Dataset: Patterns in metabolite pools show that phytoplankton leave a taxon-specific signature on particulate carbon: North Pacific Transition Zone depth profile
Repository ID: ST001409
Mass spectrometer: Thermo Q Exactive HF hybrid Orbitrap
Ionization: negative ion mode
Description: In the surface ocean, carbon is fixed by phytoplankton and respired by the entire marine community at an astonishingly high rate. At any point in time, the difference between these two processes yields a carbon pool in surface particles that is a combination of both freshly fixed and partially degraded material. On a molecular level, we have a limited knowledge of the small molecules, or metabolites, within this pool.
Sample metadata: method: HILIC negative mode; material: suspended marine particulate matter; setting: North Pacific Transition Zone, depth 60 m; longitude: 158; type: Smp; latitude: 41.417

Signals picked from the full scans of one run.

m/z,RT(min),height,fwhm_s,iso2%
120.056,7.34,1.4e5,10,-
187.061,7.34,1.1e5,12,-
60.974,7.36,2.6e5,52,-
131.083,7.36,1.6e5,21,-
151.062,7.37,2.1e5,18,-
61.037,7.37,1.5e5,10,-
61.998,7.39,2.2e5,13,-
179.075,7.39,1.3e5,13,-
140.071,7.42,1.2e5,6,-
239.140,7.45,1.8e5,47,-
194.868,7.46,1.2e5,8,-
115.003,7.48,8.8e4,5,-
283.134,7.49,1.4e5,6,-
171.066,7.49,1.3e5,14,-
112.998,7.49,1.2e5,6,-
102.055,7.51,1.7e5,32,-
132.984,7.51,1.2e5,4,-
116.906,7.51,1.1e5,11,-
212.835,7.52,3.1e5,55,-
158.008,7.54,1.6e5,29,-
196.866,7.54,1.3e5,11,-
151.062,7.55,1.3e5,9,-
125.899,7.57,3.7e5,45,-
139.016,7.57,2.0e5,11,-
98.024,7.57,1.7e5,52,-
348.870,7.58,2.8e5,34,-
226.054,7.58,1.1e5,9,-
96.976,7.63,1.7e5,59,-
157.050,7.63,1.5e5,17,-
61.027,7.64,4.3e5,18,-
117.018,7.64,1.7e5,27,-
155.001,7.64,1.4e5,10,-
216.831,7.66,1.8e5,23,-
82.040,7.66,1.7e5,23,-
82.029,7.66,1.4e5,12,-
107.933,7.66,1.4e5,10,-
167.053,7.69,1.3e5,11,-
213.073,7.69,1.2e5,12,-
60.957,7.70,3.2e5,10,-
126.997,7.72,4.0e5,5,-
76.969,7.72,2.5e5,28,-
61.037,7.72,1.9e5,7,-
171.139,7.75,1.7e5,86,-
194.868,7.75,1.5e5,11,-
249.970,7.75,1.4e5,7,-
562.875,7.76,1.1e5,5,-
132.056,7.78,4.6e5,4,-
145.051,7.78,2.4e5,6,-
120.056,7.78,2.3e5,6,-
148.051,7.78,1.5e5,6,-
206.047,7.78,1.3e5,22,-
157.050,7.78,1.3e5,14,-
61.009,7.79,2.1e5,20,-
78.918,7.79,2.0e5,13,-
61.027,7.81,3.9e5,23,-
203.082,7.81,3.6e5,15,-
346.872,7.81,3.4e5,48,-
127.896,7.81,2.1e5,20,-
238.109,7.81,1.4e5,7,-
81.045,7.81,1.4e5,15,-
184.109,7.81,1.2e5,6,-
112.998,7.81,1.1e5,18,-
60.974,7.82,2.1e5,5,-
157.015,7.82,1.9e5,107,-
102.055,7.84,1.6e5,26,-
100.960,7.86,1.7e5,31,-
213.073,7.86,1.3e5,14,-
196.867,7.87,1.2e5,17,-
227.202,7.87,1.1e5,10,-
100.985,7.89,1.8e5,29,-
91.039,7.89,1.7e5,64,-
199.170,7.89,8.9e4,8,-
60.948,7.90,4.4e5,106,-
214.833,7.90,4.0e5,35,-
107.933,7.90,1.1e5,9,-
60.957,7.92,4.1e5,39,-
60.974,7.92,2.1e5,19,-
267.074,7.93,1.7e5,17,-
61.003,7.95,4.0e5,15,-
127.896,7.95,1.4e5,8,-
562.875,7.96,1.4e5,5,-
61.004,7.98,1.8e5,11,-
268.072,7.99,3.6e5,36,-
560.877,7.99,3.2e5,14,-
132.056,7.99,1.9e5,7,-
61.036,8.01,3.4e5,34,-
216.830,8.01,9.3e4,5,-
61.008,8.02,2.3e5,14,-
154.050,8.02,1.4e5,13,-
112.998,8.02,1.2e5,10,-
227.551,8.04,1.9e5,20,-
132.983,8.04,1.7e5,37,-
88.003,8.05,1.7e5,48,-
143.070,8.05,9.0e4,6,-
60.974,8.08,2.0e5,60,-
132.056,8.11,4.4e5,5,-
123.055,8.11,1.7e5,27,-
110.035,8.11,1.5e5,6,-
171.067,8.11,1.3e5,5,-
120.056,8.11,1.2e5,14,-
302.007,8.13,2.3e5,14,-
300.009,8.13,2.0e5,16,-
105.045,8.13,1.1e5,5,-
157.050,8.13,9.6e4,6,-
159.067,8.13,8.5e4,5,-
124.051,8.16,1.4e5,12,-
117.018,8.16,1.3e5,32,-
260.781,8.17,4.1e5,6,-
311.698,8.17,2.2e5,11,-
249.970,8.17,1.3e5,14,-
107.043,8.19,1.0e5,5,-
394.818,8.20,3.2e5,17,-
256.237,8.20,1.5e5,35,-
227.551,8.20,1.3e5,7,-
256.785,8.22,2.7e5,16,-
61.011,8.22,1.5e5,11,-
158.007,8.22,1.3e5,11,-
242.078,8.23,1.5e5,9,-
145.051,8.27,2.1e5,12,-
61.009,8.27,1.7e5,13,-
102.988,8.30,1.6e5,14,-
249.970,8.31,1.1e5,4,-
114.019,8.31,8.2e4,5,-
61.027,8.33,3.2e5,18,-
226.054,8.33,1.4e5,14,-
80.011,8.33,1.3e5,6,-
196.065,8.33,1.2e5,7,-
313.696,8.34,1.6e5,14,-
200.823,8.34,1.3e5,12,-
115.075,8.36,4.2e5,148,-
88.003,8.36,1.7e5,7,-
268.732,8.36,1.5e5,14,-
137.940,8.36,1.1e5,10,-
80.877,8.37,2.5e5,35,-
78.881,8.37,2.2e5,5,-
101.023,8.37,1.4e5,28,-
138.019,8.37,1.1e5,4,-
91.029,8.39,3.5e5,9,-
221.896,8.39,2.2e5,17,-
116.071,8.40,4.1e5,11,-
132.056,8.40,4.0e5,6,-
145.051,8.40,3.3e5,4,-
94.913,8.40,3.0e5,36,-
89.023,8.40,1.8e5,11,-
120.056,8.40,1.5e5,7,-
231.966,8.40,1.4e5,8,-
265.738,8.42,2.8e5,42,-
158.844,8.42,2.7e5,29,-
141.922,8.42,2.3e5,35,-
162.840,8.44,2.4e5,38,-
86.024,8.44,2.4e5,10,-
78.905,8.44,1.8e5,28,-
80.902,8.45,2.5e5,19,-
72.992,8.45,1.5e5,11,-
60.979,8.48,1.9e5,7,-
160.842,8.50,4.4e5,38,-
78.881,8.50,2.2e5,7,-
227.546,8.51,2.8e5,68,-
80.954,8.51,2.8e5,29,-
138.906,8.51,1.8e5,35,-
263.740,8.54,2.8e5,41,-
284.268,8.54,1.6e5,31,-
96.976,8.54,1.2e5,8,-
256.237,8.56,1.3e5,7,-
175.871,8.56,1.2e5,22,-
240.752,8.59,1.6e5,19,-
202.821,8.60,1.7e5,8,-
152.995,8.60,1.5e5,10,-
96.911,8.62,3.6e5,34,-
301.889,8.62,2.4e5,8,-
61.004,8.62,2.0e5,10,-
179.867,8.62,1.4e5,26,-
303.887,8.63,2.3e5,10,-
129.091,8.63,1.7e5,78,-
227.550,8.65,2.4e5,19,-
120.056,8.65,1.5e5,9,-
117.018,8.65,1.3e5,13,-
177.869,8.68,2.3e5,27,-
200.823,8.68,2.1e5,16,-
88.003,8.68,2.1e5,32,-
76.969,8.69,2.2e5,22,-
100.985,8.69,2.1e5,35,-
78.954,8.69,1.5e5,15,-
80.729,8.69,1.3e5,6,-
78.881,8.71,2.0e5,9,-
158.008,8.71,1.2e5,4,-
143.920,8.72,2.2e5,42,-
284.268,8.74,1.4e5,11,-
98.024,8.75,1.7e5,10,-
138.020,8.75,9.7e4,15,-
91.029,8.77,3.2e5,13,-
148.051,8.77,1.6e5,9,-
267.736,8.77,1.0e5,6,-
61.009,8.79,2.0e5,37,-
157.015,8.82,1.9e5,28,-
226.054,8.82,1.2e5,4,-
256.785,8.83,2.3e5,15,-
249.970,8.83,1.3e5,21,-
261.742,8.83,1.1e5,7,-
61.027,8.85,3.4e5,46,-
105.045,8.85,1.4e5,15,-
61.003,8.88,2.5e5,8,-
86.024,8.88,1.8e5,37,-
123.055,8.88,1.7e5,26,-
145.051,8.89,2.2e5,9,-
221.896,8.89,1.7e5,11,-
313.696,8.89,1.4e5,6,-
129.055,8.89,1.2e5,23,-
117.018,8.89,9.4e4,14,-
93.045,8.91,2.2e5,16,-
311.698,8.91,1.8e5,10,-
304.681,8.92,1.2e5,7,-
154.087,8.92,8.0e4,7,-
180.827,8.94,4.2e5,11,-
256.086,8.94,3.5e5,41,-
90.970,8.94,3.3e5,30,-
60.974,8.94,1.7e5,10,-
116.928,8.94,1.1e5,13,-
258.783,8.95,4.1e5,9,-
339.905,8.95,3.9e5,13,-
184.823,8.95,3.4e5,12,-
260.781,8.95,2.2e5,14,-
89.023,8.95,1.7e5,53,-
100.960,8.95,1.2e5,8,-
377.143,8.95,9.2e4,6,-
226.054,8.97,1.1e5,25,-
157.051,8.97,1.0e5,16,-
266.742,8.97,9.0e4,14,-
131.035,8.98,1.6e5,12,-
101.023,9.00,1.4e5,39,-
129.091,9.00,1.2e5,41,-
96.976,9.00,1.1e5,8,-
137.035,9.00,8.4e4,11,-
76.990,9.03,3.1e5,37,-
132.984,9.03,2.9e5,16,-
75.994,9.03,2.9e5,59,-
214.833,9.03,2.4e5,7,-
153.066,9.03,2.3e5,14,-
212.835,9.03,1.7e5,10,-
300.009,9.03,1.7e5,13,-
61.009,9.03,1.7e5,27,-
60.980,9.03,1.6e5,10,-
60.974,9.03,1.5e5,28,-
261.730,9.04,2.9e5,9,-
114.055,9.04,2.2e5,12,-
112.998,9.04,1.5e5,38,-
116.906,9.04,1.1e5,7,-
268.072,9.06,2.6e5,23,-
61.998,9.06,1.7e5,4,-
350.868,9.06,1.2e5,12,-
227.202,9.06,7.4e4,6,-
255.736,9.07,3.9e5,8,-
102.988,9.07,2.7e5,29,-
223.798,9.07,1.4e5,6,-
139.016,9.09,1.8e5,8,-
120.056,9.09,1.0e5,7,-
284.268,9.10,1.1e5,14,-
138.019,9.10,1.1e5,6,-
105.045,9.10,9.8e4,7,-
180.813,9.12,3.7e5,15,-
167.054,9.12,9.3e4,7,-
211.786,9.13,4.1e5,10,-
127.896,9.13,2.2e5,14,-
98.024,9.13,1.2e5,29,-
102.055,9.13,1.0e5,25,-
100.960,9.13,9.3e4,7,-
217.779,9.15,1.9e5,8,-
158.008,9.15,1.2e5,10,-
134.035,9.16,1.6e5,24,-
96.911,9.16,1.4e5,8,-
61.037,9.16,1.1e5,8,-
128.035,9.16,7.0e4,5,-
173.828,9.18,2.1e5,15,-
227.544,9.18,1.4e5,6,-
134.981,9.18,7.6e4,5,-
79.956,9.19,7.6e4,6,-
72.992,9.21,1.5e5,25,-
171.139,9.21,1.2e5,27,-
117.040,9.21,1.0e5,7,-
136.891,9.22,2.4e5,47,-
165.019,9.22,1.4e5,30,-
151.025,9.22,1.0e5,8,-
92.024,9.24,2.3e5,21,-
136.877,9.24,1.2e5,15,-
61.036,9.25,2.6e5,9,-
107.024,9.25,1.0e5,15,-
114.019,9.25,9.3e4,5,-
137.940,9.25,8.0e4,33,-
61.017,9.27,3.5e5,16,-
138.874,9.27,1.3e5,17,-
143.034,9.27,8.8e4,12,-
180.066,9.28,1.4e5,16,-
227.544,9.30,1.4e5,14,-
111.019,9.30,8.2e4,7,-
95.024,9.30,6.7e4,5,-
137.035,9.30,6.2e4,14,-
125.899,9.31,3.0e5,16,-
145.051,9.33,4.2e5,6,-
131.036,9.33,2.5e5,7,-
130.040,9.33,2.4e5,8,-
120.056,9.33,2.1e5,5,-
82.029,9.33,2.1e5,12,-
118.040,9.33,1.9e5,5,-
110.035,9.33,1.8e5,15,-
121.051,9.33,1.7e5,13,-
148.051,9.33,1.5e5,22,-
171.067,9.33,1.4e5,45,-
163.062,9.33,1.4e5,7,-
124.051,9.33,1.4e5,31,-
133.051,9.33,1.3e5,12,-
159.067,9.33,1.3e5,9,-
68.013,9.33,1.3e5,11,-
61.028,9.33,1.2e5,7,-
111.055,9.33,1.1e5,9,-
94.913,9.33,1.1e5,5,-
105.045,9.33,9.4e4,6,-
286.038,9.33,8.7e4,9,-
147.067,9.33,8.6e4,6,-
99.019,9.33,7.4e4,5,-
122.035,9.34,8.2e4,7,-
155.910,9.36,3.5e5,50,-
117.018,9.37,8.6e4,26,-
135.894,9.37,8.0e4,19,-
198.799,9.39,1.0e5,25,-
93.960,9.42,1.2e5,52,-
256.237,9.44,9.2e4,6,-
138.859,9.45,2.1e5,49,-
159.905,9.45,1.1e5,15,-
164.839,9.45,6.2e4,6,-
126.902,9.47,9.3e4,9,-
175.840,9.47,7.1e4,8,-
172.841,9.48,3.9e5,21,-
176.836,9.48,3.7e5,17,-
257.940,9.48,1.5e5,41,-
178.834,9.48,8.7e4,13,-
60.957,9.51,1.5e5,10,-
143.034,9.51,1.0e5,12,-
215.033,9.51,1.0e5,15,-
258.057,9.51,8.1e4,10,-
222.815,9.51,6.3e4,6,-
157.908,9.53,3.0e5,49,-
206.846,9.54,1.2e5,29,-
256.060,9.56,2.0e5,29,-
136.051,9.56,5.9e4,5,-
190.877,9.56,5.5e4,14,-
304.017,9.57,4.5e4,10,-
224.812,9.59,1.2e5,21,-
186.882,9.59,9.1e4,24,-
249.058,9.59,9.0e4,31,-
208.843,9.59,5.7e4,11,-
348.870,9.60,3.8e5,4,-
208.934,9.60,2.2e5,26,-
116.928,9.60,1.8e5,5,-
249.971,9.60,1.4e5,13,-
120.954,9.60,1.3e5,32,-
286.913,9.60,1.2e5,11,-
96.921,9.60,1.2e5,7,-
108.936,9.60,1.0e5,17,-
169.098,9.60,9.7e4,37,-
150.950,9.60,9.0e4,27,-
210.932,9.60,8.2e4,24,-
94.956,9.62,3.2e5,57,-
61.010,9.62,1.2e5,21,-
60.974,9.62,1.1e5,10,-
341.978,9.62,1.0e5,9,-
339.981,9.62,7.6e4,17,-
61.036,9.63,1.0e5,15,-
214.859,9.63,6.5e4,19,-
101.023,9.65,9.0e4,40,-
132.056,9.66,3.8e5,5,-
145.051,9.66,2.6e5,5,-
60.870,9.66,2.4e5,11,-
131.035,9.66,1.5e5,5,-
136.051,9.66,1.5e5,3,-
148.051,9.66,1.4e5,6,-
130.040,9.66,1.2e5,17,-
171.067,9.66,1.2e5,9,-
157.050,9.66,1.1e5,29,-
134.035,9.66,1.1e5,12,-
118.040,9.66,1.1e5,24,-
163.062,9.66,9.2e4,18,-
123.055,9.66,7.0e4,14,-
125.035,9.66,6.1e4,6,-
306.001,9.66,4.8e4,10,-
107.035,9.68,3.3e5,11,-
61.027,9.68,1.5e5,16,-
92.024,9.68,1.5e5,5,-
86.024,9.68,9.4e4,5,-
121.051,9.68,9.2e4,12,-
159.066,9.68,8.7e4,14,-
212.862,9.68,8.5e4,17,-
124.051,9.68,8.4e4,24,-
68.013,9.68,8.1e4,9,-
107.024,9.68,7.8e4,6,-
162.842,9.68,4.2e4,5,-
114.019,9.69,6.2e4,31,-
96.952,9.69,5.9e4,23,-
122.951,9.69,5.2e4,9,-
204.849,9.71,6.8e4,20,-
82.040,9.71,5.6e4,10,-
